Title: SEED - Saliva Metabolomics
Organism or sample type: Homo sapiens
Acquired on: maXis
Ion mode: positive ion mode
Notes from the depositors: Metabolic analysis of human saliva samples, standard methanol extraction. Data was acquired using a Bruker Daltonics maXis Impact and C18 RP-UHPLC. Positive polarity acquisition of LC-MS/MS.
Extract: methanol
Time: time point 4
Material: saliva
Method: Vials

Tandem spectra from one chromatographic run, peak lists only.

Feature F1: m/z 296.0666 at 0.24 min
86.096 : 7
90.976 : 12
104.106 : 44
112.895 : 6
114.892 : 10
164.930 : 5
168.963 : 4
180.904 : 100
182.902 : 9
196.878 : 4
203.054 : 5
212.852 : 12
236.991 : 6

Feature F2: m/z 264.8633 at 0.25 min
112.896 : 100
114.893 : 39
122.926 : 12
139.913 : 5
164.930 : 17
180.903 : 14
196.878 : 83
198.876 : 4
203.052 : 48
204.052 : 4
205.068 : 10

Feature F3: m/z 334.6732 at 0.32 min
110.071 : 17
126.030 : 4
136.076 : 6
141.041 : 10
152.009 : 8
169.036 : 100

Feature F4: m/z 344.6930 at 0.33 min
70.065 : 100
84.045 : 10
84.081 : 59
98.059 : 18
101.070 : 14
110.071 : 72
112.087 : 16
115.087 : 28
127.087 : 77
129.103 : 83
130.104 : 11
136.063 : 19
140.081 : 10
155.083 : 22
157.107 : 11
158.093 : 15
166.061 : 9
168.078 : 9
169.037 : 34
175.120 : 46
176.120 : 10
195.113 : 14
198.124 : 10
226.119 : 32
244.131 : 16
262.152 : 19
283.143 : 10
285.131 : 10

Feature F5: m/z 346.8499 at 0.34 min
70.065 : 100
84.044 : 16
84.081 : 41
98.061 : 10
110.071 : 35
112.086 : 11
115.086 : 25
126.055 : 9
127.087 : 76
129.102 : 96
130.103 : 10
136.063 : 16
153.040 : 10
155.082 : 24
158.092 : 15
168.078 : 9
169.036 : 28
175.119 : 52
176.121 : 9
195.113 : 10
198.124 : 14
209.093 : 10
226.118 : 39
244.130 : 14
262.150 : 17
283.105 : 9
283.139 : 15
337.168 : 9

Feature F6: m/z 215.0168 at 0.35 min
70.065 : 56
81.044 : 7
84.081 : 23
91.054 : 12
93.044 : 11
95.060 : 17
103.054 : 10
110.071 : 100
111.075 : 7
116.071 : 17
119.050 : 4
120.081 : 24
136.077 : 7
156.076 : 21
171.023 : 6
197.105 : 6
213.126 : 4

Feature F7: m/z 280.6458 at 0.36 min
83.060 : 5
84.043 : 5
84.081 : 17
91.054 : 4
93.044 : 7
103.054 : 22
110.071 : 100
120.081 : 71
121.040 : 11
121.084 : 6
122.040 : 5
129.103 : 9
130.086 : 6
136.077 : 12
153.040 : 7
156.077 : 4
165.054 : 5
175.098 : 4
176.082 : 10
176.117 : 6
194.093 : 8
212.118 : 4
239.114 : 10
267.112 : 6

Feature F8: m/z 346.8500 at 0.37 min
70.065 : 100
83.060 : 8
84.044 : 11
84.081 : 35
98.061 : 14
110.071 : 48
112.087 : 8
115.086 : 34
116.071 : 11
126.056 : 10
127.087 : 88
128.091 : 9
129.102 : 80
130.104 : 10
153.041 : 12
155.082 : 21
158.093 : 21
168.078 : 10
175.119 : 40
195.113 : 9
198.125 : 20
209.094 : 10
226.119 : 36
227.118 : 9
244.132 : 13
262.151 : 26
283.104 : 8
337.170 : 11

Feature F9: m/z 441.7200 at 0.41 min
70.065 : 34
84.081 : 12
110.071 : 14
115.087 : 10
126.055 : 8
127.087 : 100
128.091 : 10
129.102 : 49
141.103 : 8
155.082 : 71
156.085 : 11
169.064 : 6
175.119 : 11
198.124 : 14
209.091 : 8
226.119 : 34
227.124 : 7
228.979 : 9
234.143 : 7
244.130 : 12
283.106 : 7
283.141 : 17
301.118 : 8
364.684 : 6
398.168 : 20
399.174 : 6
406.192 : 8
411.198 : 6

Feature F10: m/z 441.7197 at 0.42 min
70.065 : 36
84.081 : 11
101.071 : 7
110.071 : 14
115.086 : 13
126.054 : 8
127.086 : 100
128.090 : 8
129.102 : 55
141.102 : 8
155.082 : 74
156.084 : 11
169.062 : 6
175.119 : 11
198.125 : 19
209.095 : 7
226.119 : 36
227.123 : 7
234.145 : 6
244.131 : 7
252.136 : 6
283.104 : 9
283.140 : 15
301.114 : 7
323.173 : 8
365.184 : 5
398.168 : 22
406.193 : 10

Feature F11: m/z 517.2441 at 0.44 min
70.065 : 24
110.071 : 40
115.087 : 7
127.087 : 100
128.088 : 15
155.082 : 71
156.083 : 8
195.084 : 8
224.113 : 8
226.117 : 16
240.099 : 8
241.087 : 7
249.101 : 8
252.110 : 10
257.123 : 14
258.110 : 13
266.124 : 10
297.118 : 7
335.143 : 10
380.173 : 11
389.180 : 7
412.193 : 7
417.184 : 8
463.205 : 8
472.220 : 7
491.200 : 8
509.233 : 7
517.237 : 18

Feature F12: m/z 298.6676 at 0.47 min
70.065 : 79
84.045 : 37
95.060 : 14
110.071 : 100
112.087 : 46
115.087 : 39
116.071 : 31
127.086 : 31
129.066 : 16
130.098 : 13
136.076 : 21
137.072 : 21
140.082 : 16
152.082 : 19
155.082 : 19
158.093 : 27
169.109 : 15
175.119 : 83
181.098 : 57
197.105 : 11
208.108 : 13
209.093 : 41
213.124 : 10
240.145 : 28
251.115 : 11
255.146 : 24
268.141 : 50
272.172 : 18

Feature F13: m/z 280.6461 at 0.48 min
70.065 : 11
84.044 : 9
84.081 : 35
86.097 : 4
93.044 : 6
110.071 : 100
111.074 : 7
112.087 : 10
115.087 : 4
120.081 : 20
129.103 : 5
135.031 : 6
141.102 : 6
147.075 : 6
152.057 : 34
156.076 : 8
157.108 : 6
166.062 : 7
175.119 : 9
183.123 : 4
200.151 : 10
212.119 : 17
221.105 : 4
249.100 : 6
257.139 : 8
268.110 : 8

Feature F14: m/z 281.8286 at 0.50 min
70.065 : 19
84.081 : 55
86.097 : 21
110.071 : 4
112.086 : 6
115.087 : 7
116.071 : 14
129.102 : 100
130.103 : 7
158.093 : 23
169.098 : 4
172.109 : 6
173.093 : 7
175.119 : 17
186.124 : 11
199.108 : 21
215.115 : 9
227.103 : 10
232.141 : 20

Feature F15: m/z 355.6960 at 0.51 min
70.065 : 30
84.081 : 8
129.102 : 55
130.050 : 13
139.087 : 4
147.077 : 44
155.082 : 5
157.097 : 40
185.092 : 5
186.124 : 32
227.103 : 13
244.130 : 100
245.133 : 13
283.177 : 15

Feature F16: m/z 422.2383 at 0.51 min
70.065 : 9
84.081 : 14
86.097 : 29
112.087 : 4
115.087 : 5
129.103 : 100
130.105 : 7
158.093 : 14
172.108 : 7
173.129 : 9
175.119 : 18
186.124 : 30
199.108 : 21
215.115 : 8
227.103 : 20
232.141 : 38
233.144 : 4
273.156 : 5
284.126 : 7
301.152 : 6
326.147 : 6
361.184 : 10
365.696 : 10
366.197 : 4
398.205 : 5

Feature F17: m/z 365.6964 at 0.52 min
70.065 : 35
84.081 : 34
98.061 : 15
110.072 : 20
112.087 : 12
116.069 : 17
117.067 : 10
126.057 : 15
127.087 : 87
128.090 : 12
129.103 : 100
152.063 : 8
155.082 : 44
157.099 : 10
158.093 : 13
173.092 : 62
175.120 : 21
186.124 : 24
199.109 : 25
213.125 : 36
214.128 : 9
215.116 : 10
227.104 : 14
232.142 : 34
270.146 : 30
305.158 : 10
323.170 : 16
361.178 : 12

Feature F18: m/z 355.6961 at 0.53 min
70.065 : 48
84.081 : 13
127.087 : 5
129.103 : 64
130.050 : 16
130.105 : 5
139.087 : 5
147.077 : 49
155.082 : 6
157.097 : 45
186.124 : 34
227.104 : 12
244.130 : 100
245.133 : 12
283.177 : 15

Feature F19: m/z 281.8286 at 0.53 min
70.065 : 23
84.081 : 54
86.096 : 30
110.071 : 5
112.087 : 9
115.087 : 7
116.071 : 14
129.102 : 100
130.103 : 8
141.103 : 4
158.093 : 24
172.110 : 4
173.093 : 8
175.119 : 17
186.125 : 11
199.108 : 23
215.116 : 8
227.103 : 8
232.141 : 23

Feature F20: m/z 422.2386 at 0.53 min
70.066 : 13
84.081 : 16
86.096 : 29
110.072 : 8
112.086 : 6
115.086 : 6
127.088 : 5
129.103 : 100
130.104 : 9
158.093 : 12
172.108 : 6
173.129 : 8
175.120 : 17
186.124 : 32
199.108 : 22
215.113 : 9
227.104 : 21
232.140 : 27
244.130 : 9
255.145 : 5
273.155 : 7
301.150 : 6
326.149 : 8
344.156 : 6
351.148 : 5
361.185 : 9
365.697 : 6
398.201 : 5

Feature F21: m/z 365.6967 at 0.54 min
70.065 : 44
84.080 : 17
98.060 : 7
110.071 : 47
116.071 : 10
126.055 : 9
127.087 : 100
128.089 : 8
129.103 : 27
155.082 : 65
156.078 : 21
157.097 : 23
158.093 : 5
173.092 : 24
174.096 : 6
175.118 : 7
183.112 : 10
195.113 : 7
213.124 : 50
214.126 : 7
232.141 : 5
244.131 : 5
252.133 : 9
270.146 : 28
283.174 : 5
305.159 : 6
323.169 : 21
324.169 : 5

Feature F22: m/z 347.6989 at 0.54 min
70.065 : 45
84.045 : 5
84.081 : 13
98.059 : 4
110.071 : 12
127.087 : 9
129.102 : 64
130.051 : 17
130.105 : 6
141.103 : 24
147.077 : 49
155.082 : 7
169.098 : 9
186.124 : 33
226.121 : 4
227.103 : 10
244.130 : 100
245.133 : 12
283.177 : 16

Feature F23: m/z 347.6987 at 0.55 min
70.065 : 50
84.080 : 16
98.060 : 6
110.072 : 11
127.087 : 15
129.102 : 64
130.050 : 17
130.105 : 8
141.103 : 27
147.077 : 47
155.082 : 7
169.097 : 8
186.124 : 34
226.120 : 4
227.105 : 11
244.130 : 100
245.132 : 11
283.176 : 13

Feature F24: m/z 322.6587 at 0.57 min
70.066 : 5
83.060 : 10
84.081 : 9
93.044 : 8
110.072 : 100
111.075 : 7
136.076 : 14
136.932 : 8
152.082 : 5
154.941 : 6
176.119 : 8
179.095 : 4
194.091 : 7
225.101 : 6
228.977 : 10
231.126 : 11
232.143 : 4
277.143 : 5

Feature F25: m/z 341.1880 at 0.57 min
70.065 : 55
84.082 : 9
110.071 : 36
112.087 : 12
115.087 : 13
126.052 : 7
129.104 : 8
131.001 : 8
138.067 : 9
147.076 : 36
157.102 : 15
181.102 : 8
185.093 : 21
189.080 : 9
194.103 : 7
195.115 : 12
202.118 : 13
208.061 : 8
209.100 : 24
213.124 : 9
226.120 : 8
227.114 : 100
240.139 : 8
244.131 : 78
245.133 : 9
254.158 : 10
313.201 : 7
324.163 : 14

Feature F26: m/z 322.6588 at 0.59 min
83.060 : 5
84.081 : 8
93.046 : 10
110.071 : 100
111.073 : 6
129.103 : 5
136.076 : 9
136.933 : 5
152.083 : 5
154.944 : 5
176.120 : 11
194.094 : 6
197.105 : 4
225.099 : 7
228.980 : 7
231.126 : 12

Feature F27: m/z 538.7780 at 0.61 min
70.065 : 25
115.086 : 6
126.056 : 7
127.087 : 95
128.090 : 9
129.102 : 23
147.077 : 10
155.082 : 100
156.085 : 10
195.113 : 6
198.126 : 9
226.119 : 39
227.118 : 5
244.130 : 44
252.135 : 15
283.141 : 14
323.171 : 6
340.163 : 17
357.189 : 6
372.223 : 6
409.184 : 7
413.215 : 8
437.177 : 5
437.211 : 5
454.207 : 6
461.740 : 25
462.241 : 16
510.266 : 5

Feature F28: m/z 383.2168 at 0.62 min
70.065 : 46
84.081 : 15
110.072 : 31
115.049 : 22
126.056 : 10
127.087 : 9
129.103 : 96
130.050 : 13
130.105 : 12
136.076 : 27
141.102 : 75
142.106 : 11
147.076 : 28
157.061 : 41
165.054 : 11
167.044 : 12
169.097 : 37
186.123 : 58
202.081 : 10
216.066 : 17
226.119 : 25
244.130 : 100
245.127 : 9
257.160 : 8
262.070 : 8
320.122 : 12
354.214 : 27
372.226 : 8

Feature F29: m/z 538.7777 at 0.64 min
70.065 : 17
126.055 : 6
127.087 : 93
128.090 : 9
129.102 : 17
147.077 : 12
155.082 : 100
156.085 : 10
195.113 : 6
198.123 : 7
226.119 : 33
243.146 : 5
244.130 : 40
245.133 : 5
252.135 : 13
283.141 : 14
323.172 : 5
340.162 : 16
357.187 : 5
372.225 : 7
409.185 : 6
413.214 : 8
413.717 : 5
437.180 : 6
451.195 : 5
454.206 : 8
461.741 : 24
462.243 : 15

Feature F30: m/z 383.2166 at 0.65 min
70.065 : 29
84.080 : 12
110.071 : 38
115.088 : 8
116.072 : 8
120.080 : 11
129.102 : 89
130.049 : 16
130.104 : 8
136.075 : 8
141.102 : 64
147.077 : 28
165.052 : 6
169.097 : 52
186.123 : 40
187.108 : 11
187.129 : 9
196.109 : 6
213.124 : 8
216.066 : 11
226.120 : 25
227.103 : 12
244.130 : 100
245.134 : 15
257.162 : 21
267.148 : 7
299.170 : 15
354.216 : 28

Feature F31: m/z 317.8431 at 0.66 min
70.065 : 100
84.045 : 16
95.060 : 17
110.071 : 27
112.087 : 78
115.051 : 14
115.087 : 72
124.087 : 13
130.050 : 15
138.063 : 13
140.082 : 29
147.077 : 15
157.099 : 25
172.108 : 19
184.108 : 15
185.093 : 15
195.114 : 24
197.104 : 99
202.119 : 28
214.129 : 19
227.108 : 48
243.158 : 29
244.135 : 16
254.127 : 21
254.160 : 13
271.152 : 67
306.170 : 20
313.199 : 13

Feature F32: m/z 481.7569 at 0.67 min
70.065 : 19
115.087 : 8
126.056 : 9
127.087 : 100
129.102 : 33
147.076 : 11
155.082 : 88
156.085 : 8
186.087 : 6
186.124 : 14
195.113 : 7
198.124 : 13
226.119 : 29
243.110 : 7
243.147 : 8
244.130 : 45
252.136 : 10
283.143 : 13
340.160 : 10
353.194 : 10
354.181 : 9
356.193 : 11
371.203 : 7
381.191 : 7
404.719 : 15
405.223 : 6
468.258 : 27
469.259 : 10

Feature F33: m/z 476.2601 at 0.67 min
70.065 : 25
112.087 : 21
115.050 : 11
115.086 : 24
140.082 : 13
147.076 : 19
172.109 : 7
195.115 : 8
197.103 : 22
202.120 : 8
213.124 : 9
227.108 : 16
243.157 : 14
244.131 : 62
245.134 : 9
254.125 : 13
271.152 : 40
299.173 : 10
324.167 : 15
341.187 : 65
342.191 : 14
346.186 : 10
412.229 : 19
412.734 : 8
454.251 : 15
468.252 : 7
472.262 : 9
476.260 : 100

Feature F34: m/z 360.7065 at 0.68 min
70.065 : 49
84.044 : 18
84.080 : 15
98.060 : 24
110.071 : 50
115.087 : 12
120.082 : 16
126.055 : 12
127.087 : 41
129.103 : 73
130.050 : 21
136.076 : 9
147.077 : 49
155.082 : 37
167.118 : 8
176.119 : 7
186.125 : 30
195.113 : 14
212.140 : 8
226.120 : 27
227.103 : 17
231.123 : 10
244.130 : 100
245.132 : 11
252.133 : 16
283.143 : 7
283.177 : 32
349.186 : 7

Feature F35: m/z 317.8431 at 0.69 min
70.065 : 100
84.044 : 11
95.060 : 12
110.072 : 16
112.087 : 80
115.050 : 15
115.087 : 62
124.086 : 9
130.051 : 12
138.066 : 9
140.082 : 26
147.077 : 12
157.098 : 24
172.108 : 14
184.109 : 10
185.094 : 14
192.113 : 9
195.113 : 22
197.104 : 57
202.119 : 21
214.128 : 17
227.109 : 28
243.157 : 22
244.131 : 15
254.125 : 15
254.162 : 10
271.152 : 51
306.171 : 18

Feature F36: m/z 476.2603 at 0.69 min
70.065 : 27
110.072 : 9
112.087 : 27
115.051 : 12
115.086 : 24
140.081 : 11
147.077 : 18
157.102 : 9
192.115 : 8
197.103 : 21
202.120 : 13
227.113 : 15
243.156 : 13
244.129 : 65
245.136 : 8
254.125 : 12
271.152 : 48
324.167 : 21
341.186 : 67
342.188 : 14
346.185 : 10
412.230 : 20
412.730 : 9
453.750 : 8
454.251 : 20
455.247 : 9
472.265 : 9
476.260 : 100

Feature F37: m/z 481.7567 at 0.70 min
70.065 : 26
110.072 : 12
115.087 : 8
126.056 : 9
127.087 : 100
128.091 : 9
129.102 : 42
147.077 : 14
155.082 : 93
156.084 : 12
186.124 : 16
195.113 : 10
198.125 : 15
226.119 : 38
243.146 : 9
244.130 : 49
245.132 : 9
252.134 : 11
283.141 : 15
323.173 : 7
340.163 : 11
353.193 : 13
356.193 : 8
372.222 : 8
404.719 : 23
405.225 : 12
468.255 : 32
469.262 : 9

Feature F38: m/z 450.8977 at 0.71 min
70.065 : 33
84.080 : 13
98.060 : 6
101.071 : 13
110.072 : 16
115.086 : 30
126.056 : 8
127.087 : 100
128.089 : 12
129.103 : 48
140.080 : 8
155.081 : 60
156.081 : 8
175.120 : 13
195.113 : 8
198.125 : 15
212.139 : 7
226.119 : 20
227.114 : 6
244.133 : 14
252.134 : 9
255.146 : 40
272.172 : 19
283.140 : 15
301.113 : 8
301.150 : 7
359.206 : 14
398.167 : 7

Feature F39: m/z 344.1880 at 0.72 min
70.066 : 41
84.081 : 27
86.096 : 24
101.072 : 6
110.071 : 28
115.086 : 10
127.086 : 9
129.103 : 100
130.049 : 13
130.106 : 7
131.081 : 11
141.104 : 6
147.077 : 25
157.104 : 6
169.097 : 5
186.124 : 28
187.072 : 17
196.112 : 6
199.109 : 22
205.083 : 6
211.120 : 19
227.103 : 24
228.146 : 6
244.131 : 51
283.177 : 7
287.184 : 9
302.135 : 21
315.177 : 30

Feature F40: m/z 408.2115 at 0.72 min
70.065 : 69
84.080 : 16
98.061 : 8
101.071 : 8
110.071 : 32
112.087 : 9
115.087 : 31
116.071 : 11
127.087 : 100
128.091 : 6
129.102 : 52
155.082 : 32
167.117 : 6
175.120 : 5
180.111 : 6
185.090 : 8
195.113 : 7
198.127 : 16
199.121 : 7
203.103 : 12
209.094 : 9
226.120 : 29
227.113 : 21
244.131 : 11
283.139 : 9
284.091 : 5
359.205 : 5
398.169 : 7

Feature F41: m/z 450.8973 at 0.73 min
70.065 : 38
84.044 : 9
84.081 : 30
98.062 : 7
110.071 : 18
115.086 : 20
126.054 : 7
127.086 : 100
129.102 : 31
140.080 : 10
155.081 : 40
158.094 : 12
167.118 : 7
175.119 : 19
180.112 : 6
185.096 : 6
198.122 : 9
212.140 : 6
226.118 : 28
244.129 : 8
255.148 : 32
256.147 : 8
272.174 : 14
283.101 : 6
283.137 : 7
359.202 : 14
398.174 : 8
411.197 : 7

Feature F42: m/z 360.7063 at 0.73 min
70.065 : 61
83.061 : 16
84.044 : 12
84.081 : 32
98.060 : 20
110.071 : 97
120.080 : 35
126.054 : 16
127.085 : 31
129.102 : 100
130.049 : 20
130.106 : 10
136.074 : 11
138.063 : 11
147.076 : 35
155.082 : 45
167.119 : 10
176.121 : 16
186.123 : 32
195.114 : 17
209.091 : 12
225.099 : 11
226.120 : 36
231.126 : 12
244.130 : 85
245.133 : 17
252.137 : 17
283.177 : 37

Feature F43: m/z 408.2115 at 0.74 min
70.065 : 87
84.044 : 9
84.080 : 25
86.097 : 8
98.061 : 14
101.072 : 10
110.072 : 25
112.086 : 13
115.086 : 29
116.070 : 12
126.058 : 7
127.087 : 100
128.088 : 8
129.103 : 73
140.079 : 8
155.082 : 37
197.102 : 8
198.125 : 19
199.123 : 7
203.104 : 11
208.107 : 7
209.093 : 10
213.125 : 9
226.119 : 35
227.115 : 16
244.134 : 13
283.142 : 11
359.205 : 7

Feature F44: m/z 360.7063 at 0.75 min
70.065 : 40
84.043 : 14
84.080 : 21
93.043 : 9
103.054 : 11
110.071 : 100
112.085 : 9
120.080 : 22
126.055 : 13
127.086 : 17
129.102 : 57
130.049 : 15
130.105 : 8
136.078 : 15
147.077 : 34
155.082 : 35
179.094 : 11
186.125 : 28
195.115 : 11
197.106 : 11
209.092 : 9
212.140 : 8
226.121 : 12
227.104 : 12
231.125 : 20
244.130 : 74
283.177 : 18
349.190 : 12

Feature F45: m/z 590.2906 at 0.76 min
70.065 : 18
127.087 : 100
128.090 : 7
129.102 : 20
147.076 : 17
155.082 : 69
156.087 : 7
198.125 : 9
209.093 : 7
226.119 : 41
227.106 : 10
243.146 : 12
244.130 : 74
245.132 : 12
252.133 : 8
269.162 : 10
283.142 : 19
354.180 : 15
372.225 : 8
380.195 : 7
394.173 : 7
513.254 : 10
523.217 : 7
540.240 : 9
543.288 : 14
561.786 : 9
562.279 : 11
590.292 : 18

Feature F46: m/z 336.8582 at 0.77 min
70.065 : 48
84.045 : 10
84.081 : 24
110.071 : 74
111.074 : 8
112.087 : 37
115.086 : 22
129.103 : 57
130.050 : 23
131.081 : 22
136.076 : 8
147.077 : 51
157.107 : 12
158.092 : 11
159.078 : 9
169.099 : 9
176.118 : 8
185.104 : 8
186.124 : 22
211.120 : 59
227.104 : 13
228.146 : 17
244.130 : 85
245.133 : 9
271.187 : 12
287.185 : 17
315.179 : 100
316.178 : 17

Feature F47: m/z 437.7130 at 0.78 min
70.065 : 8
110.071 : 4
112.087 : 18
115.087 : 8
116.071 : 42
127.087 : 9
152.082 : 4
155.082 : 4
173.092 : 100
174.096 : 5
181.098 : 10
208.108 : 4
209.093 : 26
226.119 : 8
240.146 : 27
251.115 : 13
268.141 : 60
269.143 : 5
297.168 : 11
308.136 : 6
312.168 : 9
325.163 : 9
343.173 : 13

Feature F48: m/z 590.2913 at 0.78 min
70.066 : 12
115.086 : 7
127.087 : 100
128.090 : 9
129.101 : 30
147.077 : 16
155.082 : 72
198.126 : 9
209.094 : 11
226.119 : 48
240.096 : 6
244.130 : 66
245.132 : 11
252.134 : 10
257.126 : 7
269.162 : 12
283.140 : 17
354.178 : 13
355.181 : 7
372.225 : 14
380.196 : 14
494.198 : 9
508.255 : 7
513.251 : 10
543.287 : 13
561.780 : 12
562.285 : 7
590.291 : 27

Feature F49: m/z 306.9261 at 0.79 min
70.065 : 54
83.060 : 10
84.081 : 89
86.097 : 49
102.054 : 9
110.071 : 62
112.087 : 22
115.087 : 18
116.071 : 14
120.082 : 23
129.103 : 100
130.103 : 9
136.076 : 15
138.055 : 9
141.101 : 11
147.078 : 17
152.072 : 9
157.100 : 10
169.064 : 10
175.122 : 9
176.121 : 9
177.101 : 11
197.105 : 9
199.110 : 15
211.120 : 19
227.102 : 16
243.152 : 13
244.129 : 24

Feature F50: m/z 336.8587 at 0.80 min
70.065 : 49
83.061 : 14
84.045 : 9
84.081 : 22
110.071 : 100
111.074 : 9
112.087 : 31
115.086 : 13
120.081 : 13
129.102 : 61
130.050 : 19
131.082 : 17
136.075 : 19
147.077 : 30
157.108 : 11
159.078 : 11
176.118 : 17
186.124 : 22
211.119 : 36
212.122 : 10
227.103 : 12
228.145 : 11
231.125 : 9
244.130 : 44
283.174 : 10
287.183 : 16
315.178 : 67
316.182 : 17

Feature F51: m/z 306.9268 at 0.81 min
70.064 : 39
84.081 : 82
86.096 : 18
93.044 : 8
110.071 : 67
112.087 : 22
115.086 : 19
120.081 : 17
129.103 : 100
130.051 : 7
136.066 : 11
139.088 : 10
140.083 : 9
141.067 : 8
147.076 : 11
152.076 : 8
169.060 : 7
172.108 : 8
186.125 : 17
192.114 : 7
197.103 : 20
199.106 : 17
211.121 : 9
213.123 : 8
227.105 : 11
244.130 : 16
245.133 : 7
279.160 : 9
